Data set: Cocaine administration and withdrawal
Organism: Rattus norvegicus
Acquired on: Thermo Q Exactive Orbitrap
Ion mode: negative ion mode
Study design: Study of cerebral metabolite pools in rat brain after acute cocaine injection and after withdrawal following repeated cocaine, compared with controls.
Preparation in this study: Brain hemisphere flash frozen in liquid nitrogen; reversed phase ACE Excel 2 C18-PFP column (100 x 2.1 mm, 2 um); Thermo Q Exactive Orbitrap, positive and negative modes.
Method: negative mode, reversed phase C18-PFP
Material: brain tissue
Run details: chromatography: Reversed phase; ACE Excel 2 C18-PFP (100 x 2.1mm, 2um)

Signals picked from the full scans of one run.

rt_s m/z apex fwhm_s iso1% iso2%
207 996.1 1.4e4 4 43 -
207 324.2 9.5e3 2 - -
207 783.3 7.6e3 4 35 -
207 866.6 2.2e4 2 - -
207 993.5 1.6e4 2 94 -
207 978.8 1.3e4 3 65 -
207 966.1 1.3e4 5 - -
207 962.8 8.3e3 4 88 -
207 995.3 7.0e3 3 - -
207 861.3 6.9e3 4 64 -
207 996.7 6.9e3 4 - -
207 749.9 5.8e3 2 - -
208 925.8 2.8e4 3 22 -
208 634.5 2.0e4 2 15 -
208 993.8 1.7e4 4 90 -
208 381.3 1.4e4 2 33 -
208 906.7 1.1e4 2 - -
208 983.7 7.7e3 3 - -
208 905.7 7.5e3 4 - -
208 939.2 6.7e3 3 - -
208 882.7 6.7e3 3 - -
208 962.3 6.6e3 4 - -
208 947.5 6.4e3 4 - -
208 809.8 6.1e3 3 - -
208 936.9 3.7e4 4 - -
208 824.9 3.4e4 2 34 -
208 925.4 1.4e4 3 - -
208 659.8 9.4e3 3 - -
208 948.2 6.6e3 3 - -
209 905.0 9.1e3 4 - -
209 386.3 1.6e4 2 32 15
209 791.9 1.1e4 2 - -
209 708.3 7.8e3 5 - -
209 907.8 6.0e3 5 43 -
209 961.5 5.7e3 4 - -
210 329.2 5.4e4 2 20 -
210 938.6 6.0e3 2 - -
210 759.1 9.8e3 3 37 -
210 727.1 8.5e3 4 22 16
210 477.2 6.0e3 3 42 -
211 801.7 1.4e4 2 - -
211 195.1 1.0e4 4 - -
211 238.9 7.4e3 4 25 -
211 680.1 6.8e3 1 - -
212 578.5 3.6e4 2 - -
212 964.4 3.1e4 2 - -
212 965.1 2.2e4 2 - -
212 798.5 1.1e4 3 39 -
212 849.5 3.2e4 3 - -
212 709.1 7.8e3 4 - -
213 619.1 2.8e4 2 17 -
213 872.9 2.1e4 2 - -
213 849.7 1.5e4 3 - -
213 708.6 1.5e4 3 39 -
213 375.1 1.3e4 2 34 -
213 377.2 1.3e4 2 19 16
213 719.0 7.8e3 2 - -
213 921.9 7.5e3 3 54 -
213 431.3 6.7e3 2 - -
214 900.8 1.3e4 2 52 -
214 360.1 5.8e3 2 - -
214 344.2 7.4e3 2 - -
214 159.1 7.4e3 2 - -
215 998.0 1.2e4 3 - -
215 798.6 1.2e4 3 - -
215 598.3 3.2e4 2 - -
215 997.6 2.0e4 4 - -
215 892.3 1.7e4 2 38 -
215 903.1 5.8e3 5 - -
216 638.9 4.3e4 2 - -
216 375.1 9.9e3 2 - -
216 799.4 1.5e4 3 - -
216 625.4 7.5e3 2 33 -
216 414.2 6.6e3 2 - -
217 527.0 3.1e4 2 33 8
217 487.4 1.9e4 2 43 -
217 473.4 9.9e3 2 - -
217 489.4 8.6e3 2 36 -
217 974.3 7.5e3 3 - -
217 926.9 7.1e3 2 - -
217 738.2 6.4e3 3 - -
217 457.1 6.0e3 3 - -
218 512.3 1.3e4 4 - -
218 885.5 6.9e3 3 - -
218 865.2 1.4e4 4 38 -
219 794.7 1.2e4 5 58 22
219 816.4 1.2e4 3 - -
219 428.3 1.1e4 5 35 -
219 984.0 7.0e3 3 - -
219 777.5 7.2e3 5 - -
219 805.8 6.5e3 2 - -
220 321.1 6.2e3 3 21 -
220 410.3 4.4e4 2 22 7
220 857.1 1.6e4 4 - -
220 336.3 1.2e4 2 29 -
220 828.6 1.1e4 2 - -
220 243.1 8.4e3 3 - -
220 968.7 7.9e3 5 - -
220 279.3 7.4e3 2 - -
221 856.8 2.1e4 3 27 -
221 949.4 7.8e3 4 - -
221 942.7 7.4e3 3 - -
221 915.8 3.9e4 3 35 10
221 898.6 1.3e4 3 - -
221 926.8 1.3e4 4 - -
221 904.6 7.8e3 2 - -
221 986.8 7.5e3 4 69 23
222 944.8 1.6e4 2 51 -
222 939.7 7.4e3 3 - -
222 955.8 5.9e3 5 84 -
222 934.4 5.0e4 4 18 -
222 933.7 4.4e4 3 - -
222 405.3 1.5e4 3 - -
222 197.1 8.6e3 3 - -
223 143.1 2.0e4 4 - -
223 486.4 7.1e3 3 - -
223 726.7 2.5e4 3 - -
223 926.0 1.4e4 2 - -
223 853.2 1.2e4 2 - -
223 694.5 1.1e4 3 - -
223 581.2 6.5e3 3 - -
223 380.3 6.3e3 3 - -
224 881.7 3.7e4 2 19 -
224 777.6 2.7e4 2 - -
224 745.3 1.6e4 2 - -
224 969.4 9.7e3 3 72 -
224 993.9 9.1e3 3 - -
224 358.2 5.8e3 3 - -
224 621.9 9.4e3 2 23 -
225 806.0 1.8e4 5 - -
225 778.2 6.8e3 3 - -
225 997.7 4.7e4 3 89 -
225 257.2 3.6e4 2 18 -
225 283.2 9.5e3 3 - -
226 755.3 1.2e4 3 - -
226 802.5 2.7e4 2 - -
226 751.5 1.8e4 2 13 -
227 241.1 2.3e4 2 16 -
227 872.4 7.4e3 5 - -
227 487.4 6.2e3 3 - -
227 947.7 6.0e3 3 - -
227 873.1 5.8e3 3 - -
227 830.9 4.9e4 2 23 -
227 973.9 1.7e4 3 54 -
227 802.1 1.4e4 2 - -
227 984.8 8.8e3 3 - -
227 641.5 6.1e3 3 - -
228 969.4 8.7e3 3 - -
228 947.2 6.4e3 3 - -
228 597.2 6.2e3 2 - -
229 985.5 8.1e3 3 - -
229 820.4 2.1e4 4 40 -
229 970.1 1.1e4 2 - -
229 610.9 8.9e3 4 - -
230 457.2 4.1e4 2 29 13
230 439.3 5.9e3 3 - -
230 888.2 3.1e4 3 - -
230 887.6 1.9e4 3 38 -
230 532.4 1.5e4 2 - -
231 281.2 1.5e4 2 31 -
231 698.2 7.6e3 5 - -
231 849.3 6.1e3 2 - -
232 987.4 1.9e4 2 - -
232 999.7 1.3e4 2 - -
232 998.5 1.0e4 2 - -
232 601.4 9.6e3 2 39 -
232 661.3 8.0e3 4 - -
232 249.1 7.2e3 3 - -
232 708.5 7.2e3 2 - -
232 364.2 1.5e4 2 29 -
232 999.2 1.3e4 2 - -
232 762.5 2.8e4 2 23 -
232 609.8 1.7e4 3 - -
232 749.0 7.9e3 2 36 -
233 813.3 1.7e4 2 - -
233 346.2 1.3e4 2 32 -
233 761.7 7.2e3 3 - -
233 744.9 6.1e3 3 - -
233 477.4 3.1e4 2 24 10
233 430.3 1.4e4 2 26 -
233 499.3 1.3e4 2 31 15
233 650.4 1.2e4 2 - -
233 808.7 6.9e3 3 65 -
234 885.0 1.1e4 2 - -
235 796.0 4.3e4 3 22 -
235 373.3 9.8e3 2 - -
235 198.2 7.3e3 2 - -
235 350.3 6.9e3 2 - -
236 647.8 4.3e4 3 - -
236 863.7 1.8e4 3 - -
236 852.7 1.1e4 2 - -
236 864.4 1.1e4 2 - -
236 586.4 6.9e3 3 45 -
236 150.1 6.1e3 2 - -
236 518.2 5.9e3 2 - -
236 483.3 1.4e4 2 22 -
236 639.3 1.2e4 3 - -
236 692.5 1.1e4 2 38 -
237 907.1 3.1e4 2 - -
237 849.3 6.8e3 3 - -
